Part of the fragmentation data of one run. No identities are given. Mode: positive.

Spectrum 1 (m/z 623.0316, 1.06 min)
Top (above 50% of base peak) at m/z 331.9565, 510.2328, 540.0059, 623.0266.
High (15-50%) at m/z 148.0567, 188.0726, 189.0882, 282.8592, 349.9553, 363.2959, 393.9774, 409.0692, 416.0262, 419.8912, 446.4633, 542.0018, 559.0120, 620.2808.

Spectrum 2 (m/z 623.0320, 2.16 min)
Top (above 50% of base peak) at m/z 623.0374.
High (15-50%) at m/z 158.9638, 233.2251, 305.0508, 316.1495, 351.9471, 407.0057, 454.2177, 475.9808, 477.9854, 492.9107, 493.9440, 494.9209, 539.3077, 540.0049, 554.8889.
Mid (4-15%) at m/z 274.8889, 560.2542.

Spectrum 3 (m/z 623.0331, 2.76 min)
Top (above 50% of base peak) at m/z 540.0051, 623.0363.
High (15-50%) at m/z 280.9403, 289.9378, 331.9695, 339.1653, 343.2155, 393.9810, 416.9761, 432.0444, 468.8446, 477.9928, 492.2180, 495.1908, 512.2336, 541.9979, 558.0134, 620.9127.

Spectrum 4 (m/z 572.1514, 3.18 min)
Top (above 50% of base peak) at m/z 152.0552.
High (15-50%) at m/z 153.0567.
Mid (4-15%) at m/z 113.0568, 117.0525, 135.0322, 143.0875, 154.0533, 154.0844, 169.0932, 186.0934, 189.0884, 199.0714, 207.0777, 276.1594, 424.7370, 444.1985, 456.2537, 460.8597.

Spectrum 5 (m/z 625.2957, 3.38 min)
Top (above 50% of base peak) at m/z 456.2063, 622.0333.
High (15-50%) at m/z 126.0614, 133.0658, 152.0569, 187.0691, 187.1042, 286.1351, 287.1989, 313.1910, 317.1472, 324.1813, 357.1720, 419.1956, 457.2114, 474.2235, 552.5268, 623.0327.

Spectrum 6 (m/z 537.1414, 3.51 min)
Top (above 50% of base peak) at m/z 205.0154, 223.0244, 371.0764.
High (15-50%) at m/z 241.0358, 242.0386.
Mid (4-15%) at m/z 110.0668, 206.0185, 224.0272, 227.1207, 230.1234, 233.1004, 256.0949, 259.0473, 297.1581, 343.1709, 355.0972, 372.0811, 389.0885.

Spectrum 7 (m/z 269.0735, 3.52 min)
Top (above 50% of base peak) at m/z 107.0481, 205.0157, 223.0262, 241.0341.
High (15-50%) at m/z 121.0625, 149.0581, 159.0063, 161.0286, 181.0682, 186.0395, 189.0390, 224.0294, 225.0552, 242.0376, 247.0517, 259.0548.
Mid (4-15%) at m/z 99.0931, 207.0491.

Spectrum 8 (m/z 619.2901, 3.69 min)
Top (above 50% of base peak) at m/z 134.0237, 141.0970, 152.0602, 158.0628, 208.0648, 247.0993, 314.2048, 322.0942, 326.1492, 338.1116, 339.2127, 369.0556, 409.9990, 433.1730, 451.9875, 477.9903, 506.2625, 558.0213.

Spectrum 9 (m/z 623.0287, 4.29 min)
Top (above 50% of base peak) at m/z 320.1208.
High (15-50%) at m/z 143.1139, 144.1168, 170.1160, 174.0878, 240.1321, 263.1026, 290.9342, 321.1321, 405.2174, 406.2206, 447.9485, 461.0182, 477.9900, 540.0005, 563.9077, 576.9596, 623.0229.

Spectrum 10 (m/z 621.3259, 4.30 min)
Top (above 50% of base peak) at m/z 320.1225.
High (15-50%) at m/z 120.0787, 129.0652, 143.1170, 157.0500, 218.0874, 223.1126, 279.1344, 286.1438, 331.1628, 370.1953, 377.1431, 387.1990, 405.2138, 406.2043, 477.9841, 508.0767, 540.0138.

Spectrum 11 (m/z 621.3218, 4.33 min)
Top (above 50% of base peak) at m/z 88.0437, 117.0699, 120.0756, 136.0637, 189.1230, 309.9456, 320.1106, 321.1286, 322.1305, 331.9555, 387.2069, 388.9863, 399.2221, 408.7206, 449.8270, 472.1052, 540.0070, 573.7220.

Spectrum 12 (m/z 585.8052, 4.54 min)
Top (above 50% of base peak) at m/z 203.1015, 300.1507.
High (15-50%) at m/z 90.0187, 189.0777, 220.0763, 228.9524, 233.1690, 244.0840, 286.0114, 289.1364, 301.1536, 324.2246, 333.1590, 379.6758, 389.0175, 401.1838, 458.2393, 507.0732.

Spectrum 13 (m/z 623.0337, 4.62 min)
Top (above 50% of base peak) at m/z 371.1848, 558.0208, 623.0336.
High (15-50%) at m/z 87.0467, 116.0697, 127.0406, 157.0873, 217.0785, 223.9417, 263.1390, 277.1153, 284.1184, 321.0217, 333.9796, 352.0297, 413.9094, 527.3629, 559.1921.

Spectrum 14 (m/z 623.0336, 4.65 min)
Top (above 50% of base peak) at m/z 371.1880, 540.0071, 623.0254.
High (15-50%) at m/z 102.0536, 189.1404, 231.0929, 247.0995, 259.1073, 266.1009, 344.1739, 399.2308, 400.9526, 404.9991, 429.0046, 432.7060, 458.9713, 563.3267, 587.2903.

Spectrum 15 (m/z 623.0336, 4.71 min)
Top (above 50% of base peak) at m/z 623.0319.
High (15-50%) at m/z 112.0469, 118.0787, 206.9228, 250.0210, 272.1215, 274.1420, 285.1685, 300.1549, 308.9702, 309.1904, 319.1016, 371.0912, 415.1727, 470.9746, 509.1487, 556.1038, 565.8124.

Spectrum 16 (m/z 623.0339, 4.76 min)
Top (above 50% of base peak) at m/z 623.0300.
High (15-50%) at m/z 132.0772, 144.0738, 166.9161, 173.1317, 186.0584, 234.9987, 274.1252, 287.9377, 344.2110, 441.4924, 453.9176, 456.7937, 481.0363, 540.0240, 555.9265, 607.9704, 609.9807.

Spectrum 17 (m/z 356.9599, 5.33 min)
Top (above 50% of base peak) at m/z 168.9930.
High (15-50%) at m/z 105.0345, 120.0220, 169.9951, 195.0779.
Mid (4-15%) at m/z 92.0250, 114.0948, 138.0602, 143.0874, 160.1188, 166.0770, 170.9892, 178.9523, 193.0838, 206.9221, 238.9521, 255.2177, 259.1262.

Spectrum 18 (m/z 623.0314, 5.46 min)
Top (above 50% of base peak) at m/z 540.0061, 623.0366.
High (15-50%) at m/z 93.0750, 153.0475, 155.0361, 187.0685, 195.1754, 258.1804, 260.1678, 263.0584, 308.1422, 337.1989, 339.1364, 351.9663, 376.8033, 437.3253, 438.1937, 501.1994.

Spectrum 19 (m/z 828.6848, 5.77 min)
Top (above 50% of base peak) at m/z 184.0713.
High (15-50%) at m/z 437.1817, 630.6219.
Mid (4-15%) at m/z 104.1061, 120.0850, 202.1348, 204.0840, 210.1202, 211.2050, 252.2603, 264.2676, 276.9661, 419.7982, 435.1781, 467.0558, 549.0276, 739.2603, 810.6683.

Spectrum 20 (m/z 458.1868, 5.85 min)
Top (above 50% of base peak) at m/z 319.1901, 337.2042.
High (15-50%) at m/z 338.2075.
Mid (4-15%) at m/z 113.0631, 119.0828, 136.9241, 137.0484, 154.9331, 157.1220, 228.9400, 260.2411, 313.2119, 317.1770, 320.1926, 321.2166, 339.2120, 355.2150, 410.2378.

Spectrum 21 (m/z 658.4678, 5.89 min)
Top (above 50% of base peak) at m/z 244.2594.
High (15-50%) at m/z 140.0717, 245.2654, 319.1434, 437.1983.
Mid (4-15%) at m/z 130.1037, 152.1510, 184.0786, 243.1002, 246.2813, 263.2322, 267.9785, 339.2495, 349.1779, 417.1711, 437.2707, 449.8938, 519.0682.

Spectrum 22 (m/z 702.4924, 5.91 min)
Top (above 50% of base peak) at m/z 288.2889.
High (15-50%) at m/z 184.0711, 289.2922.
Mid (4-15%) at m/z 119.0886, 149.1256, 164.9187, 271.1543, 303.2227, 311.2801, 312.9413, 320.1956, 362.8723, 437.1958, 441.1245, 445.1796, 461.1074, 482.8819, 530.9384.

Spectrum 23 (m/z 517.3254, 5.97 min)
Top (above 50% of base peak) at m/z 184.0726.
High (15-50%) at m/z 103.1198.
Mid (4-15%) at m/z 104.1263, 115.0268, 115.0481, 157.0523, 240.1029, 241.0804, 245.2763, 252.9933, 280.0647, 302.2622, 335.1763, 346.1644, 378.2435, 401.1037, 402.1913, 477.1500.

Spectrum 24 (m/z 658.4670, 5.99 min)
Top (above 50% of base peak) at m/z 244.2608.
High (15-50%) at m/z 245.2631.
Mid (4-15%) at m/z 164.9187, 243.1282, 243.2832, 245.1303, 265.1258, 299.2561, 302.2589, 307.0821, 340.2500, 366.2087, 366.9738, 462.9022, 484.6966, 485.7958, 600.9839, 625.2252.

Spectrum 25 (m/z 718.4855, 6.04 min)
Top (above 50% of base peak) at m/z 304.2830.
High (15-50%) at m/z 184.0686, 305.2845, 379.1723, 437.1892.
Mid (4-15%) at m/z 136.0706, 223.1124, 282.2775, 305.2178, 321.2104, 326.3004, 337.1039, 338.1156, 401.1319, 453.1914, 513.1119, 534.3430, 606.9835.

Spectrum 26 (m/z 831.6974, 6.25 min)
Top (above 50% of base peak) at m/z 184.0708.
High (15-50%) at m/z 185.0746.
Mid (4-15%) at m/z 104.1143, 264.2707, 265.2652, 298.2084, 327.3284, 366.3879, 397.8978, 414.2250, 437.1945, 518.3111, 529.3645, 570.2039, 579.6895, 649.6289, 675.2031, 675.3890.

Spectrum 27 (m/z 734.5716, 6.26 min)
Top (above 50% of base peak) at m/z 184.0705.
High (15-50%) at m/z 185.0751, 318.2957, 319.3033, 437.1901, 438.1939.
Mid (4-15%) at m/z 108.0824, 155.0757, 204.0984, 213.1454, 324.2520, 333.0938, 339.2866, 431.2645, 437.2963, 438.2446, 514.2747, 540.9349.

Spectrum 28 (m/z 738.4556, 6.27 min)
Top (above 50% of base peak) at m/z 437.1928, 438.2019.
High (15-50%) at m/z 327.3386.
Mid (4-15%) at m/z 104.1102, 120.0829, 121.0980, 173.1186, 184.0728, 281.2473, 319.2112, 325.3351, 327.2095, 337.1039, 342.3141, 483.2055, 556.7736, 592.1181, 618.4933.

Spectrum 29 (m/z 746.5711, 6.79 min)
Top (above 50% of base peak) at m/z 184.0720.
High (15-50%) at m/z 603.5264, 604.5298, 605.5443.
Mid (4-15%) at m/z 184.0300, 186.0735, 219.0950, 251.1595, 265.2679, 286.2968, 303.1683, 351.1904, 356.2227, 371.1859, 419.2014, 602.8561, 606.5487, 606.6195.

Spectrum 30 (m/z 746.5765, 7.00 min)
Top (above 50% of base peak) at m/z 184.0716.
High (15-50%) at m/z 185.0777, 605.5518.
Mid (4-15%) at m/z 125.0164, 139.0596, 184.1110, 204.0840, 264.2621, 333.3474, 350.1334, 419.1929, 420.1812, 510.3954, 603.5352, 604.5440, 606.5631, 607.5515, 685.4429.

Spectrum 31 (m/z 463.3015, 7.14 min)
Top (above 50% of base peak) at m/z 463.3035.
High (15-50%) at m/z 294.3156.
Mid (4-15%) at m/z 111.0390, 127.0026, 153.0893, 162.9488, 177.0855, 184.0669, 204.1069, 227.1123, 252.1503, 266.9905, 270.2388, 281.1640, 312.3210, 336.1557, 337.1663, 353.2878.

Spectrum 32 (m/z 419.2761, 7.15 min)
Top (above 50% of base peak) at m/z 419.2762.
High (15-50%) at m/z 321.2200.
Mid (4-15%) at m/z 105.0678, 121.8408, 129.0915, 133.0643, 135.0777, 137.0975, 138.1026, 140.0719, 165.1078, 173.1318, 214.1391, 280.9374, 297.0629, 331.2168, 333.0756, 367.2559.

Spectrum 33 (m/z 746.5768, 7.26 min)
Top (above 50% of base peak) at m/z 184.0709.
High (15-50%) at m/z 603.5331, 605.5471.
Mid (4-15%) at m/z 104.1060, 109.0972, 186.0732, 204.1050, 263.2458, 265.2518, 308.2966, 341.2111, 375.2645, 408.2980, 604.5403, 606.5468, 623.1585, 631.4086, 690.4741.

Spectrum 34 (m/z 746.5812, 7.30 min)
Top (above 50% of base peak) at m/z 184.0718.
High (15-50%) at m/z 605.5541.
Mid (4-15%) at m/z 186.0724, 603.5327, 604.5405, 606.5526, 744.5738.

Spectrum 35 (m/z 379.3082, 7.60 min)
Top (above 50% of base peak) at m/z 379.3078.
High (15-50%) at m/z 232.0744.
Mid (4-15%) at m/z 98.9843, 105.0349, 114.0650, 122.0952, 124.9973, 159.0063, 161.1315, 168.8656, 177.0586, 184.0719, 185.0696, 264.2687, 271.2358, 299.1215, 318.2736, 343.2262.

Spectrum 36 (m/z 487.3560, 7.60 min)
Top (above 50% of base peak) at m/z 487.3583.
Mid (4-15%) at m/z 112.1104, 125.0941, 133.1023, 137.1414, 184.0784, 191.1028, 228.2606, 232.1727, 252.1969, 261.1461, 264.0905, 268.1800, 284.3055, 378.7808, 392.3527, 449.1389, 485.3279.

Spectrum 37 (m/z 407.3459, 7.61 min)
Top (above 50% of base peak) at m/z 184.0713, 264.2686.
High (15-50%) at m/z 195.1166.
Mid (4-15%) at m/z 109.1054, 110.1065, 151.1447, 185.0725, 249.2632, 252.1464, 265.2734, 283.2506, 331.2117, 337.1917, 341.1852, 364.7639, 380.2718, 394.8098, 405.2894.

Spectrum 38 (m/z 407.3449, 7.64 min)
Top (above 50% of base peak) at m/z 184.0719.
High (15-50%) at m/z 264.2693, 405.3270.
Mid (4-15%) at m/z 98.9854, 125.0033, 127.1057, 146.1309, 166.0647, 174.9966, 185.0729, 222.2258, 242.0634, 262.2177, 265.2683, 293.2088, 313.2057, 392.3461, 394.3016.

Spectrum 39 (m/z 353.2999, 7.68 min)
Top (above 50% of base peak) at m/z 184.0694, 264.2637.
High (15-50%) at m/z 107.0865, 113.0768, 257.8801, 321.2805, 338.3405, 351.2170.
Mid (4-15%) at m/z 104.1082, 111.0767, 149.1306, 152.0898, 194.8700, 214.0897, 230.1330, 240.1494, 282.3160, 334.7684.

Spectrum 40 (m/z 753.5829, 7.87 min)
Top (above 50% of base peak) at m/z 184.0706.
High (15-50%) at m/z 185.0760.
Mid (4-15%) at m/z 139.0550, 147.9845, 163.9959, 168.0403, 168.0651, 186.0765, 203.0347, 204.0811, 252.2700, 339.2901, 341.2850, 361.2768, 361.3292, 362.2808, 630.6104, 694.5038.

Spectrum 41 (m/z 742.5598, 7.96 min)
Top (above 50% of base peak) at m/z 184.0705.
High (15-50%) at m/z 603.5336, 605.5504.
Mid (4-15%) at m/z 104.1081, 131.0691, 138.0496, 204.0848, 209.1098, 306.2825, 313.2999, 325.2881, 341.2966, 342.2990, 559.5203, 600.5237, 601.4993, 604.5422, 684.4977.

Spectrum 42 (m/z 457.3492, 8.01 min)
Top (above 50% of base peak) at m/z 457.3458.
High (15-50%) at m/z 85.0295, 110.9907, 116.0717, 117.1149, 156.1384, 168.0789, 174.1467, 239.1860, 252.1370, 289.2614, 299.7136, 311.2030, 325.3097, 438.3327, 455.4291.
Mid (4-15%) at m/z 125.1298, 281.1805.

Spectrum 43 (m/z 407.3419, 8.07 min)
Top (above 50% of base peak) at m/z 407.3408.
High (15-50%) at m/z 184.0722, 264.2640.
Mid (4-15%) at m/z 98.9846, 114.0972, 125.0022, 126.0032, 166.0595, 170.1576, 182.0800, 186.1344, 264.3239, 265.2717, 289.1096, 319.1902, 376.2788, 405.3363, 405.3758.

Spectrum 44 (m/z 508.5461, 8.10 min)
Top (above 50% of base peak) at m/z 508.5440.
High (15-50%) at m/z 196.0760, 204.0812, 208.1108.
Mid (4-15%) at m/z 141.1467, 200.2119, 216.0603, 222.1039, 230.0695, 257.0760, 264.2654, 279.2869, 373.3072, 379.2766, 416.4488, 435.1823, 463.3898, 506.4553.

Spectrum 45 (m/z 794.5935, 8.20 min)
Top (above 50% of base peak) at m/z 184.0715.
High (15-50%) at m/z 185.0750.
Mid (4-15%) at m/z 63.9197, 186.0750, 204.0812, 265.2942, 469.1937, 548.4552, 563.2325, 606.5522, 635.5239, 651.5366, 653.5640, 733.4982, 735.5290, 738.5312, 742.5344, 794.5926.

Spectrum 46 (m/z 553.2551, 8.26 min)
Top (above 50% of base peak) at m/z 553.2562.
High (15-50%) at m/z 419.1755.
Mid (4-15%) at m/z 100.1191, 102.0718, 119.0842, 133.0614, 135.0869, 251.2483, 276.2293, 286.3076, 315.1083, 321.2285, 372.2999, 387.2320, 410.3703, 492.5243, 505.3427, 532.3923.

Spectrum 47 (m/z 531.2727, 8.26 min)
Top (above 50% of base peak) at m/z 119.0847.
High (15-50%) at m/z 91.0552, 120.0887, 133.0634.
Mid (4-15%) at m/z 115.1187, 116.0612, 135.0828, 205.0966, 209.1736, 263.1281, 266.1727, 275.2258, 319.2506, 326.8575, 376.2712, 377.1779, 380.2768, 441.1670.

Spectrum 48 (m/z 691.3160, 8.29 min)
Top (above 50% of base peak) at m/z 184.0710.
High (15-50%) at m/z 691.3102.
Mid (4-15%) at m/z 124.9973, 156.1420, 184.7970, 185.0753, 185.1485, 185.8850, 303.1377, 322.2100, 424.3403, 550.5001, 551.5042, 552.5228, 576.5682, 647.2631, 653.3007, 689.4519.

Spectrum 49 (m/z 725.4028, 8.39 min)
Top (above 50% of base peak) at m/z 184.0721.
High (15-50%) at m/z 185.0735, 186.0762.
Mid (4-15%) at m/z 97.0989, 117.0634, 130.0971, 163.0554, 177.0894, 199.0436, 199.0689, 222.1782, 252.1470, 321.1037, 325.3066, 337.2716, 374.2877, 386.2661, 583.4624.

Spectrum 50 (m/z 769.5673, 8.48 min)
Top (above 50% of base peak) at m/z 184.0699.
High (15-50%) at m/z 627.5370, 628.5322.
Mid (4-15%) at m/z 310.2177, 335.1131, 337.0957, 337.3184, 361.2678, 372.2864, 408.3016, 409.2380, 466.3764, 482.3613, 517.2528, 602.5285, 710.5029, 712.5444, 766.5416.

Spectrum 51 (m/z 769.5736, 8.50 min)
Top (above 50% of base peak) at m/z 184.0707.
Mid (4-15%) at m/z 164.0072, 185.0717, 341.2986, 627.5310, 628.5228, 710.5145, 711.5256.

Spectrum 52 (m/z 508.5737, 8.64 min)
Top (above 50% of base peak) at m/z 105.0697, 144.0813, 155.1176, 241.1854, 256.2575, 295.2186, 479.4469, 480.4560, 492.4872, 506.3647.
High (15-50%) at m/z 99.0398, 124.0853, 147.0661, 265.2908, 305.2349, 319.2287, 421.2128, 462.4172.

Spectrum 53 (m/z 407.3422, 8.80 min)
Top (above 50% of base peak) at m/z 184.0713.
High (15-50%) at m/z 264.2665, 405.2934.
Mid (4-15%) at m/z 93.0749, 115.0396, 118.0850, 140.0670, 142.0218, 149.0213, 194.1905, 251.0399, 263.2419, 265.2637, 301.2643, 305.2419, 313.6943, 360.3244, 405.3872.

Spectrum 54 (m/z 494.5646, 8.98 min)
Top (above 50% of base peak) at m/z 492.3993, 494.5627.
High (15-50%) at m/z 184.0705.
Mid (4-15%) at m/z 107.0863, 126.1212, 200.0374, 217.1075, 242.2867, 254.2434, 270.3136, 272.2946, 286.3137, 355.1992, 391.4243, 446.4470, 449.3374, 478.5208, 492.4706.

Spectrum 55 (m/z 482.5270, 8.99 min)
Top (above 50% of base peak) at m/z 482.5241.
High (15-50%) at m/z 101.0579, 109.1014, 184.0678, 254.2477, 254.2786, 282.3222, 343.1602, 480.5081.
Mid (4-15%) at m/z 99.0259, 127.1301, 135.0867, 149.0309, 186.1666, 198.1469, 228.1046, 443.3567, 465.5017.

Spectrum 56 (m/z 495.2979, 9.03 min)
Top (above 50% of base peak) at m/z 495.2980.
High (15-50%) at m/z 492.3984, 493.4073.
Mid (4-15%) at m/z 128.1588, 132.0999, 137.0974, 155.0062, 251.1691, 258.2739, 272.2958, 273.2173, 282.3060, 446.3842, 447.4559, 475.3887, 478.5361, 492.3461, 493.5113.

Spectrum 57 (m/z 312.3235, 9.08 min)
Top (above 50% of base peak) at m/z 312.3262.
High (15-50%) at m/z 97.0675, 310.3118.
Mid (4-15%) at m/z 107.0843, 130.1217, 135.1134, 156.1692, 159.1093, 167.0727, 177.1567, 184.0760, 187.0928, 214.1011, 255.1704, 256.2643, 267.0454, 269.3080, 270.2778.

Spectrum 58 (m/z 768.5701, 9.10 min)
Top (above 50% of base peak) at m/z 184.0717.
High (15-50%) at m/z 627.5345, 628.5403.
Mid (4-15%) at m/z 146.9806, 149.1354, 164.0083, 185.0752, 204.0840, 267.2641, 339.2843, 341.3011, 361.2600, 509.5630, 626.5232, 629.5459, 630.5368, 709.5148, 766.5726.

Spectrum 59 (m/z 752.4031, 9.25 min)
Top (above 50% of base peak) at m/z 184.0724.
High (15-50%) at m/z 709.3745, 710.3755, 711.3730.
Mid (4-15%) at m/z 146.9810, 164.0052, 185.0748, 186.0773, 279.2717, 363.2888, 571.4768, 577.5244, 611.4684, 621.2941, 693.4968, 695.4720, 697.5003, 712.3721.

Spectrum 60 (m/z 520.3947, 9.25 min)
Top (above 50% of base peak) at m/z 254.2442.
High (15-50%) at m/z 255.2502, 361.1868, 477.3672, 520.3929.
Mid (4-15%) at m/z 126.0677, 167.0366, 184.0716, 237.1365, 256.2447, 263.1709, 333.2711, 333.2965, 347.2786, 377.2968, 406.3282, 417.2603, 482.1874.

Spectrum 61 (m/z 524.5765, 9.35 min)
Top (above 50% of base peak) at m/z 522.5970, 524.5801.
High (15-50%) at m/z 104.1104, 132.1002, 150.0523, 155.0090, 268.2977, 282.3145, 287.3076, 334.3252, 463.2624, 464.5109, 481.2818, 521.5862, 521.8041.
Mid (4-15%) at m/z 184.0703, 254.2505, 330.2954.

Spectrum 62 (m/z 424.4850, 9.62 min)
Top (above 50% of base peak) at m/z 424.4873.
High (15-50%) at m/z 98.9845, 109.0973, 184.0704, 228.2645, 381.4247.
Mid (4-15%) at m/z 103.1187, 111.1185, 121.1046, 209.1561, 225.2316, 229.2712, 253.1928, 265.1970, 280.2963, 385.2975, 404.4313, 422.4706.

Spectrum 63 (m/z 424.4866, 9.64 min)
Top (above 50% of base peak) at m/z 424.4860.
High (15-50%) at m/z 125.0011.
Mid (4-15%) at m/z 96.0617, 104.0718, 125.1345, 184.1302, 201.2402, 212.0702, 215.1141, 228.2673, 265.1456, 270.3076, 282.2754, 285.6891, 346.2021, 359.1449, 422.3225, 422.3813.

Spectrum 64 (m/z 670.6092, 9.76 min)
Top (above 50% of base peak) at m/z 670.6094.
High (15-50%) at m/z 124.0835, 166.0977, 182.0802, 231.0960, 249.1475, 258.2824, 264.2578, 286.3073, 287.3173, 341.3070, 354.3721, 357.2809, 387.2184, 397.3267, 419.3587, 427.4169, 668.6303.

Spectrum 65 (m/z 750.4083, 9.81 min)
Top (above 50% of base peak) at m/z 184.0710, 709.3808.
High (15-50%) at m/z 710.3847, 711.3835, 712.3832.
Mid (4-15%) at m/z 185.0748, 186.0771, 389.3094, 482.5226, 605.5497, 746.6036, 747.6129, 748.6130.

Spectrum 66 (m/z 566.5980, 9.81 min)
Top (above 50% of base peak) at m/z 282.2722, 425.4011, 564.5677.
High (15-50%) at m/z 104.0839, 149.0204, 178.1692, 181.0224, 203.0944, 207.0285, 223.0800, 258.1294, 283.2892, 284.9536, 312.2880, 401.3792, 563.5566, 564.3889, 564.4192.

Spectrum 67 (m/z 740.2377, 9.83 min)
Top (above 50% of base peak) at m/z 699.2078.
High (15-50%) at m/z 120.9634, 164.0073, 184.0723, 700.2130, 701.2087.
Mid (4-15%) at m/z 241.1888, 575.5021, 577.5173, 597.4835, 599.5007, 601.5245, 603.5356, 683.4962, 695.4608, 702.2198, 738.4958, 738.5349.

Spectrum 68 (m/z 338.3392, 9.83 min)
Top (above 50% of base peak) at m/z 338.3434.
High (15-50%) at m/z 156.1358, 166.1032.
Mid (4-15%) at m/z 125.0745, 128.1051, 133.0983, 140.0321, 157.1050, 171.1134, 173.1085, 183.1283, 191.1777, 211.1016, 213.1080, 230.1244, 270.2915, 293.1803, 336.3312.

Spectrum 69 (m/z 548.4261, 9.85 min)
Top (above 50% of base peak) at m/z 282.2758, 548.4274.
High (15-50%) at m/z 283.2745, 492.5576, 508.5455.
Mid (4-15%) at m/z 97.0618, 149.0263, 267.1591, 281.1108, 284.2535, 284.2968, 299.1430, 363.1653, 411.3615, 419.2315, 435.0254, 501.4191, 510.5676.

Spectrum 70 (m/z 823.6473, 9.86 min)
Top (above 50% of base peak) at m/z 184.0709.
High (15-50%) at m/z 823.6556.
Mid (4-15%) at m/z 95.0861, 138.0513, 146.9780, 162.9503, 164.0042, 184.1035, 185.0741, 186.0764, 193.1230, 199.1475, 315.2212, 384.3230, 406.2889, 763.4833, 764.6198, 820.6310.

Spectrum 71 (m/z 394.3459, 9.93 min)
Top (above 50% of base peak) at m/z 394.3435.
High (15-50%) at m/z 184.0707, 264.2625.
Mid (4-15%) at m/z 107.0866, 126.1349, 134.1023, 149.0215, 150.0230, 161.0866, 173.1319, 177.1306, 193.1921, 265.2621, 276.1600, 337.3635, 347.1867, 355.2712, 376.2982.

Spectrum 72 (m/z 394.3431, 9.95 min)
Top (above 50% of base peak) at m/z 394.3459.
High (15-50%) at m/z 184.0717.
Mid (4-15%) at m/z 137.1136, 147.1126, 153.1406, 166.0693, 180.1084, 193.1915, 252.1970, 264.2706, 266.2855, 269.2718, 280.1044, 289.1697, 335.1243, 338.3418, 340.3596, 361.3247.

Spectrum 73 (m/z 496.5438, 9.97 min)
Top (above 50% of base peak) at m/z 496.5436.
High (15-50%) at m/z 494.5655.
Mid (4-15%) at m/z 240.2644, 254.2809, 258.2737, 268.2982, 272.2967, 282.3135, 294.3185, 478.5376, 479.5376.
Low (below 4%) at m/z 96.0927, 155.0062, 173.0139, 174.0929, 233.0860, 256.2938, 479.4805.

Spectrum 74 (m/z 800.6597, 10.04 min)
Top (above 50% of base peak) at m/z 184.0715.
Mid (4-15%) at m/z 162.9517, 244.2616, 264.2674, 522.5911, 590.5889, 591.5812, 602.5841, 603.5950, 604.5900, 620.6015, 621.5970, 656.5672, 661.6068, 738.5469, 782.6458, 798.5292, 798.6335.

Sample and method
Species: Homo sapiens
Mass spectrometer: maXis
Study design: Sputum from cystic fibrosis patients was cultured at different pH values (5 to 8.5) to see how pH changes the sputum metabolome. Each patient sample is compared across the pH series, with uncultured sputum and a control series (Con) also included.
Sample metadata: dose: pH 6.5; clinical group: cystic fibrosis; material: cystic fibrosis sputum; treatment: culture in medium at set pH
Data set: WinCF pH Experiment Dec 2015
MassIVE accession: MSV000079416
